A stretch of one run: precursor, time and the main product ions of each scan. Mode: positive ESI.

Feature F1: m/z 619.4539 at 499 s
mz <- c(127.034, 155.071, 287.958, 331.957, 351.957, 393.962, 413.974, 415.961, 455.979, 476.000, 477.979, 478.970, 539.933, 540.004, 540.988, 541.021, 558.010, 619.452)
intensity <- c(13, 11, 10, 11, 10, 25, 20, 15, 23, 26, 50, 9, 19, 107, 20, 11, 35, 999)

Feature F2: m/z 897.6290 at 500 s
mz <- c(134.017, 135.008, 146.984, 162.085, 184.071, 200.951, 209.121, 218.924, 305.984, 330.237, 336.889, 420.896, 458.239, 464.276, 556.765, 652.474, 894.642, 897.629)
intensity <- c(8, 8, 16, 6, 16, 11, 6, 6, 7, 6, 9, 15, 6, 12, 8, 6, 9, 999)

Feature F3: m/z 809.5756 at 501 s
mz <- c(146.983, 184.074, 200.957, 465.238, 603.535, 604.538, 605.540, 625.517, 626.520, 627.503, 741.560, 749.513, 750.419, 750.514, 751.514, 807.532, 807.567, 809.574)
intensity <- c(167, 148, 10, 8, 54, 24, 8, 127, 49, 8, 6, 75, 6, 36, 10, 7, 7, 999)

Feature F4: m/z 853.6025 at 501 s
mz <- c(184.072, 310.924, 378.918, 446.904, 577.518, 599.502, 600.507, 724.520, 782.550, 783.570, 851.583, 853.603)
intensity <- c(18, 8, 6, 5, 5, 6, 6, 8, 12, 7, 6, 999)

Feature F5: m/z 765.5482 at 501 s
mz <- c(125.000, 184.074, 185.077, 226.955, 427.288, 763.539, 763.587, 765.549)
intensity <- c(7, 122, 27, 6, 5, 9, 6, 999)

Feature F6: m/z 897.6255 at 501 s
mz <- c(146.985, 184.075, 200.956, 216.930, 226.952, 305.976, 310.928, 352.903, 422.940, 562.517, 894.677, 897.628)
intensity <- c(6, 26, 6, 5, 5, 9, 6, 5, 5, 8, 6, 999)

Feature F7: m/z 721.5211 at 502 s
mz <- c(184.074, 185.077, 200.955, 538.516, 542.480, 719.508, 721.521)
intensity <- c(127, 13, 5, 7, 6, 16, 999)

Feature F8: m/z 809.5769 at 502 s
mz <- c(146.983, 164.996, 184.074, 200.953, 465.238, 526.241, 603.533, 604.541, 625.512, 626.519, 627.520, 749.429, 749.513, 750.518, 809.575)
intensity <- c(88, 8, 90, 7, 6, 6, 30, 14, 57, 35, 7, 9, 45, 24, 999)

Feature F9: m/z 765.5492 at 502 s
mz <- c(184.073, 185.075, 763.539, 765.549)
intensity <- c(66, 13, 6, 999)

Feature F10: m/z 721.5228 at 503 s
mz <- c(184.075, 719.506, 721.522)
intensity <- c(97, 8, 999)

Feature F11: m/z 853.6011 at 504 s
mz <- c(146.984, 782.554, 853.601)
intensity <- c(8, 6, 999)

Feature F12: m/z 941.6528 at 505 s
mz <- c(146.965, 146.985, 184.073, 200.941, 226.955, 336.922, 625.526, 626.508, 683.492, 749.496, 794.513, 796.571, 808.339, 808.578, 809.574, 810.609, 885.594, 941.654)
intensity <- c(9, 27, 26, 9, 22, 8, 17, 8, 9, 15, 8, 8, 7, 28, 27, 10, 13, 999)

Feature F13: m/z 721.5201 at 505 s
mz <- c(184.074, 721.521)
intensity <- c(37, 999)

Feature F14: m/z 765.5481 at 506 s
mz <- c(184.073, 185.079, 765.547)
intensity <- c(24, 7, 999)

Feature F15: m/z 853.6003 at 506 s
mz <- c(310.930, 782.558, 783.575, 853.600)
intensity <- c(8, 5, 5, 999)

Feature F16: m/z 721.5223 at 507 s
mz <- c(184.075, 721.523)
intensity <- c(22, 999)

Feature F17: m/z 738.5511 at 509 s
mz <- c(184.070, 185.081, 200.957, 226.950, 484.324, 485.325, 558.465, 559.492, 576.475, 682.472, 735.540, 736.547, 738.551)
intensity <- c(21, 5, 9, 5, 16, 7, 11, 6, 10, 9, 73, 35, 999)

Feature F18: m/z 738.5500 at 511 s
mz <- c(158.985, 184.073, 200.952, 226.943, 270.983, 310.920, 484.331, 513.326, 558.489, 682.484, 735.324, 735.379, 735.409, 735.534, 736.383, 736.431, 736.542, 738.549)
intensity <- c(9, 30, 20, 9, 18, 10, 28, 10, 23, 18, 11, 16, 21, 242, 10, 20, 185, 999)

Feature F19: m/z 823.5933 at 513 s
mz <- c(146.984, 184.072, 200.952, 216.918, 226.939, 553.388, 570.493, 570.528, 571.471, 639.510, 688.597, 694.512, 695.516, 753.573, 754.608, 763.530, 765.549, 823.592)
intensity <- c(26, 78, 26, 19, 21, 17, 39, 41, 16, 26, 18, 51, 34, 22, 27, 28, 15, 999)

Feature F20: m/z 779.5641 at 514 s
mz <- c(146.982, 164.992, 184.075, 185.079, 226.953, 242.942, 441.299, 575.493, 577.464, 577.516, 597.491, 599.499, 600.461, 600.502, 723.493, 724.489, 777.483, 779.563)
intensity <- c(215, 18, 280, 31, 18, 14, 36, 15, 14, 55, 19, 90, 13, 24, 43, 21, 15, 999)

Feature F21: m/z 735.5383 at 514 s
mz <- c(135.002, 184.074, 185.079, 186.080, 200.952, 226.948, 733.465, 735.539)
intensity <- c(14, 683, 97, 17, 33, 23, 16, 999)

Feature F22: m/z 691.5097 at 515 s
mz <- c(111.041, 158.967, 176.070, 184.076, 185.077, 200.956, 216.925, 217.027, 226.953, 244.118, 287.144, 688.579, 688.615, 689.425, 689.504, 689.631, 689.954, 691.513)
intensity <- c(7, 8, 7, 72, 7, 9, 23, 8, 41, 8, 9, 20, 23, 21, 17, 13, 11, 999)

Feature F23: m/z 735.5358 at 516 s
mz <- c(125.001, 184.073, 185.078, 186.084, 200.953, 226.949, 735.538)
intensity <- c(10, 444, 58, 17, 20, 10, 999)

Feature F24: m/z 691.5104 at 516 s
mz <- c(158.957, 184.072, 185.079, 188.069, 201.079, 216.924, 226.953, 287.132, 688.495, 688.625, 689.423, 689.571, 689.624, 689.936, 691.509)
intensity <- c(5, 52, 8, 5, 6, 13, 21, 7, 6, 13, 14, 7, 16, 13, 999)

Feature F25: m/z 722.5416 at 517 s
mz <- c(184.072, 200.952, 203.054, 244.978, 542.497, 560.500, 722.548)
intensity <- c(55, 5, 6, 5, 6, 6, 999)

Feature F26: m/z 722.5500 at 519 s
mz <- c(184.075, 542.493, 543.492, 560.502, 722.549)
intensity <- c(26, 10, 6, 7, 999)

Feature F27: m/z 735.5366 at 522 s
mz <- c(116.078, 158.948, 158.968, 184.074, 185.078, 186.076, 200.956, 226.954, 265.270, 270.977, 735.539)
intensity <- c(13, 16, 12, 558, 77, 12, 31, 17, 15, 15, 999)

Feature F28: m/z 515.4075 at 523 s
mz <- c(107.965, 158.969, 175.958, 184.883, 200.943, 244.983, 256.180, 256.260, 275.079, 275.124, 283.258, 311.255)
intensity <- c(610, 866, 601, 654, 901, 628, 610, 999, 698, 681, 787, 663)

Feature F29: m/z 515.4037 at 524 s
mz <- c(176.065, 184.887, 256.258, 274.286, 426.775, 463.253, 515.405)
intensity <- c(60, 109, 43, 48, 49, 46, 999)

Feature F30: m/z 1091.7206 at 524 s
mz <- c(200.942, 226.954, 270.977, 420.875, 437.182, 582.883, 694.518, 722.527, 722.567, 723.575, 749.540, 753.472, 782.566, 796.609, 808.595, 1087.700, 1089.781, 1091.733)
intensity <- c(52, 302, 73, 62, 53, 43, 56, 71, 58, 61, 46, 46, 43, 46, 40, 73, 41, 999)

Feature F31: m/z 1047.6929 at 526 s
mz <- c(158.965, 175.120, 200.951, 226.947, 227.953, 270.977, 362.914, 378.903, 404.924, 430.909, 436.975, 572.823, 606.805, 640.830, 722.553, 808.613, 820.571, 1047.685)
intensity <- c(81, 47, 108, 163, 39, 49, 57, 48, 39, 43, 59, 55, 40, 42, 41, 52, 44, 999)

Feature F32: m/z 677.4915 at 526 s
mz <- c(124.993, 184.070, 200.953, 202.956, 221.127, 226.946, 283.280, 310.235, 336.886, 336.919, 369.341, 373.224, 404.900, 544.280, 675.395, 675.466, 675.556, 677.494)
intensity <- c(25, 33, 645, 27, 28, 58, 28, 26, 27, 86, 34, 26, 25, 36, 62, 54, 28, 999)

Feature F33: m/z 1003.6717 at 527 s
mz <- c(146.984, 158.967, 200.954, 226.950, 264.269, 362.920, 404.912, 465.243, 498.904, 592.832, 625.519, 796.594, 797.578, 808.576, 809.574, 818.953, 1000.733, 1003.671)
intensity <- c(58, 43, 85, 102, 25, 28, 59, 33, 28, 27, 28, 39, 26, 30, 34, 27, 33, 999)

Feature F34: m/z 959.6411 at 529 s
mz <- c(135.007, 146.987, 158.964, 200.953, 216.918, 226.951, 308.928, 342.891, 352.899, 359.927, 362.918, 420.874, 469.317, 694.487, 753.587, 754.581, 808.577, 959.643)
intensity <- c(17, 38, 27, 45, 20, 90, 19, 21, 19, 18, 17, 20, 17, 22, 33, 23, 17, 999)

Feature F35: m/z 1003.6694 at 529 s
mz <- c(146.977, 200.956, 216.921, 226.949, 326.894, 394.896, 430.911, 469.362, 554.736, 625.522, 725.536, 749.489, 782.588, 796.589, 808.531, 808.611, 868.534, 1003.679)
intensity <- c(52, 144, 87, 197, 53, 55, 85, 57, 54, 64, 68, 69, 54, 67, 74, 122, 65, 999)

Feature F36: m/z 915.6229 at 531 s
mz <- c(146.982, 200.949, 216.923, 226.958, 268.942, 310.926, 336.920, 469.359, 470.369, 471.339, 471.357, 472.370, 582.871, 723.500, 782.558, 912.650, 913.645, 915.619)
intensity <- c(46, 27, 16, 38, 20, 21, 21, 566, 204, 32, 36, 18, 17, 37, 22, 35, 46, 999)

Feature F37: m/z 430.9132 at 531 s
mz <- c(149.100, 158.968, 159.118, 163.092, 165.092, 166.101, 175.113, 177.093, 189.120, 191.102, 205.127, 206.129, 219.132, 220.145, 226.953, 303.219, 345.274, 429.370)
intensity <- c(153, 939, 82, 104, 999, 131, 125, 271, 81, 184, 113, 92, 140, 86, 704, 72, 90, 287)

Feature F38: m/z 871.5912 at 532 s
mz <- c(135.002, 146.982, 158.964, 184.078, 185.078, 200.957, 226.950, 268.932, 270.969, 326.886, 336.928, 394.889, 430.916, 447.918, 625.504, 808.592, 869.646, 871.590)
intensity <- c(21, 34, 30, 77, 24, 47, 107, 19, 17, 18, 58, 18, 20, 17, 26, 24, 23, 999)

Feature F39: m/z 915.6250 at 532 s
mz <- c(146.985, 200.953, 226.913, 226.953, 310.941, 336.898, 336.926, 352.898, 469.331, 470.321, 470.358, 471.347, 723.484, 782.566, 912.636, 913.629, 913.697, 915.617)
intensity <- c(46, 90, 30, 125, 43, 48, 76, 30, 261, 62, 115, 31, 44, 58, 50, 35, 38, 999)

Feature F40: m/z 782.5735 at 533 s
mz <- c(125.001, 146.983, 184.075, 185.081, 200.952, 226.953, 310.925, 577.508, 599.496, 600.507, 723.503, 724.493, 779.565, 780.583, 782.569)
intensity <- c(25, 157, 999, 30, 47, 30, 24, 63, 57, 35, 52, 22, 20, 30, 40)

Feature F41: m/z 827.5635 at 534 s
mz <- c(133.054, 146.978, 158.969, 184.077, 185.076, 200.958, 216.922, 218.921, 226.954, 268.865, 305.990, 307.990, 320.870, 352.889, 362.852, 422.896, 825.526, 827.562)
intensity <- c(16, 23, 25, 83, 15, 62, 40, 25, 121, 16, 26, 18, 17, 41, 18, 26, 18, 999)

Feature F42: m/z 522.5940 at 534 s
mz <- c(184.880, 200.949, 221.069, 252.878, 254.271, 254.292, 268.304, 270.310, 296.324, 298.345, 385.289, 522.594)
intensity <- c(20, 21, 14, 21, 16, 19, 34, 44, 20, 59, 36, 999)

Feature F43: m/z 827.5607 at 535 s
mz <- c(146.987, 158.967, 174.955, 184.079, 216.911, 216.926, 226.951, 241.225, 289.973, 305.976, 352.897, 381.289, 485.382, 766.490, 766.578, 767.578, 825.519, 827.565)
intensity <- c(50, 43, 19, 73, 28, 31, 104, 17, 17, 32, 43, 17, 18, 17, 38, 34, 21, 999)

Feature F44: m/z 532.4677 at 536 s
mz <- c(135.007, 158.940, 158.967, 190.914, 200.955, 226.956, 516.304, 529.420, 532.466)
intensity <- c(27, 32, 75, 34, 168, 29, 25, 27, 999)

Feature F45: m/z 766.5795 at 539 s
mz <- c(146.991, 158.966, 184.073, 185.088, 186.075, 190.930, 200.959, 216.922, 218.921, 219.927, 226.949, 362.933, 373.227, 394.895, 484.327, 542.492, 666.394, 766.576)
intensity <- c(53, 58, 157, 31, 27, 39, 79, 31, 44, 30, 146, 51, 31, 32, 34, 70, 37, 999)

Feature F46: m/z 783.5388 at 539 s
mz <- c(124.997, 146.984, 184.074, 185.083, 200.951, 226.950, 577.526, 599.489, 667.479, 723.484, 724.503, 725.552, 781.192, 783.542)
intensity <- c(21, 108, 999, 26, 33, 28, 21, 30, 21, 46, 24, 25, 105, 260)

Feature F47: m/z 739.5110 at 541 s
mz <- c(135.006, 158.966, 175.045, 184.081, 200.954, 216.928, 226.954, 270.982, 368.776, 373.085, 413.833, 421.790, 491.768, 602.311, 736.498, 737.480, 737.574, 739.508)
intensity <- c(80, 98, 48, 99, 132, 60, 146, 87, 52, 55, 50, 48, 50, 51, 76, 65, 106, 999)

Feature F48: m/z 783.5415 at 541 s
mz <- c(125.000, 135.000, 146.984, 184.074, 185.070, 200.955, 216.918, 226.951, 310.931, 577.532, 578.515, 599.496, 666.491, 723.485, 725.536, 781.178, 783.541)
intensity <- c(22, 21, 144, 999, 27, 35, 22, 35, 22, 20, 21, 41, 30, 30, 30, 57, 102)

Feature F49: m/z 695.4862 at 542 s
mz <- c(126.143, 135.008, 158.966, 200.951, 216.925, 218.927, 226.868, 226.954, 228.943, 271.144, 296.216, 360.320, 422.876, 560.267, 576.478, 692.505, 693.458, 695.486)
intensity <- c(46, 48, 314, 249, 99, 93, 48, 417, 56, 48, 55, 76, 56, 55, 59, 94, 62, 999)

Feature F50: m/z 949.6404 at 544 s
mz <- c(146.984, 158.966, 200.956, 216.915, 226.954, 270.978, 336.932, 472.899, 576.481, 606.557, 627.535, 628.536, 726.546, 751.539, 810.565, 810.611, 811.587, 949.650)
intensity <- c(121, 191, 102, 58, 185, 59, 176, 57, 86, 58, 60, 69, 60, 62, 181, 122, 79, 999)

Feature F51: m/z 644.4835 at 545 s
mz <- c(200.949, 216.931, 226.960, 342.237, 344.285, 576.377, 576.491, 577.376, 577.422, 577.492, 578.500, 579.461)
intensity <- c(86, 37, 40, 37, 38, 61, 999, 35, 53, 366, 106, 30)

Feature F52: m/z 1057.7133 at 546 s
mz <- c(146.985, 158.964, 163.069, 200.954, 216.920, 226.908, 226.948, 336.912, 420.906, 430.902, 514.881, 576.492, 577.512, 666.494, 725.546, 726.577, 810.610, 1057.724)
intensity <- c(47, 38, 33, 44, 47, 45, 144, 38, 38, 33, 53, 63, 55, 93, 107, 80, 39, 999)

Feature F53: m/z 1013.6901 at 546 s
mz <- c(146.983, 158.970, 200.952, 226.954, 336.928, 404.911, 412.836, 472.895, 627.537, 751.497, 752.553, 808.571, 809.576, 810.566, 811.592, 812.594, 1011.734, 1013.692)
intensity <- c(41, 38, 49, 69, 39, 36, 24, 47, 24, 42, 22, 37, 24, 70, 57, 25, 22, 999)

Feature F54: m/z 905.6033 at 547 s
mz <- c(146.983, 158.967, 200.950, 216.919, 226.891, 226.949, 264.270, 294.941, 336.936, 362.928, 420.877, 430.911, 576.472, 666.414, 666.499, 725.567, 766.572, 905.608)
intensity <- c(54, 74, 82, 177, 50, 417, 51, 51, 79, 75, 51, 89, 48, 54, 52, 64, 51, 999)

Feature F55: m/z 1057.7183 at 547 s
mz <- c(146.978, 165.087, 200.953, 226.951, 294.940, 378.910, 430.927, 490.855, 514.895, 576.494, 666.472, 725.438, 725.549, 726.549, 782.554, 783.568, 810.611, 1057.720)
intensity <- c(51, 44, 78, 232, 108, 83, 57, 43, 90, 82, 98, 49, 131, 88, 97, 64, 79, 999)

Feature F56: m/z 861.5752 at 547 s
mz <- c(146.971, 146.988, 200.952, 216.927, 226.954, 310.915, 354.851, 384.859, 542.493, 543.490, 666.488, 667.481, 668.496, 725.466, 725.560, 726.554, 727.481, 861.582)
intensity <- c(41, 53, 97, 67, 109, 38, 39, 37, 160, 60, 255, 109, 38, 41, 214, 113, 46, 999)

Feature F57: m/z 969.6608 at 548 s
mz <- c(135.006, 158.965, 200.958, 216.915, 226.952, 320.841, 336.930, 352.889, 360.854, 362.927, 430.904, 542.506, 666.488, 725.563, 726.506, 726.568, 810.590, 969.664)
intensity <- c(16, 17, 43, 20, 36, 13, 16, 16, 17, 21, 14, 13, 13, 15, 14, 12, 14, 999)

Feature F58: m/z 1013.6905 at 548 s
mz <- c(146.983, 200.955, 216.925, 226.951, 336.923, 404.917, 666.494, 725.556, 749.496, 751.451, 751.524, 808.592, 809.586, 810.585, 811.546, 811.603, 812.622, 1013.688)
intensity <- c(62, 54, 52, 127, 78, 53, 46, 43, 50, 42, 97, 57, 56, 191, 42, 87, 41, 999)

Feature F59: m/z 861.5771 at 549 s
mz <- c(146.983, 200.950, 206.060, 216.907, 216.929, 226.951, 270.978, 336.927, 362.920, 542.447, 542.502, 543.483, 666.482, 667.496, 725.564, 726.563, 859.521, 861.583)
intensity <- c(99, 117, 49, 78, 86, 192, 53, 48, 55, 58, 151, 61, 301, 112, 254, 119, 62, 999)

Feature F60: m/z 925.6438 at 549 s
mz <- c(200.949, 216.921, 226.949, 228.958, 310.933, 336.929, 352.903, 378.912, 420.886, 430.905, 542.489, 546.482, 666.477, 725.560, 726.551, 810.590, 921.651, 925.637)
intensity <- c(23, 35, 63, 13, 17, 12, 12, 31, 25, 13, 20, 17, 48, 58, 26, 17, 16, 999)

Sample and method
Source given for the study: animalia
Instrument: maXis
Preparation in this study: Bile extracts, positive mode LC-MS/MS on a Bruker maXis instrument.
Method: positive mode LC-MS/MS, maXis
Material: bile
Data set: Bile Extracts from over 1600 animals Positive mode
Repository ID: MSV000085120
